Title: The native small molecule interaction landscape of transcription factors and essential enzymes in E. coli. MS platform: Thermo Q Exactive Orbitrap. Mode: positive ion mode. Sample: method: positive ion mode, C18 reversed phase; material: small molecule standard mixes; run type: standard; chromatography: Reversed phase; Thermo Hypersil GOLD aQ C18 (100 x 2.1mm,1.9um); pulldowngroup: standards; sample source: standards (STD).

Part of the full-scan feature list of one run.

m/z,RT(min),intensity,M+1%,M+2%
258.279,7.86,3.4e4,-,-
331.320,7.88,2.3e5,17,-
643.371,7.88,1.7e5,56,-
273.261,7.88,9.7e4,-,-
631.538,7.88,9.3e4,-,-
245.230,7.88,7.6e4,-,-
287.276,7.88,6.2e4,-,-
341.323,7.88,6.1e4,-,-
655.647,7.88,6.0e4,-,-
323.220,7.88,4.9e4,-,-
191.107,7.88,4.5e4,-,-
155.106,7.88,4.4e4,-,-
389.268,7.88,4.1e4,-,-
609.557,7.90,1.9e5,58,-
607.578,7.90,1.0e5,-,-
169.122,7.90,4.0e4,-,-
521.529,7.91,1.5e5,-,-
623.386,7.91,7.2e4,-,-
245.099,7.91,3.5e4,-,-
428.381,7.93,1.2e5,-,-
624.624,7.93,4.6e4,-,-
299.258,7.93,4.4e4,-,-
291.230,7.93,3.7e4,-,-
271.226,7.93,3.6e4,-,-
501.376,7.95,4.7e4,-,-
308.900,7.95,4.3e4,-,-
341.267,7.95,4.1e4,-,-
931.031,7.96,4.3e4,-,-
285.131,7.96,3.7e4,-,-
337.272,7.96,3.5e4,-,-
335.255,7.98,5.5e4,-,-
459.404,7.98,4.4e4,-,-
467.875,7.98,4.2e4,-,-
291.194,7.98,4.1e4,-,-
215.088,7.98,3.9e4,-,-
281.210,7.98,3.8e4,-,-
211.094,8.00,4.1e4,-,-
221.117,8.00,3.6e4,-,-
179.143,8.00,3.5e4,-,-
654.647,8.02,1.9e5,-,-
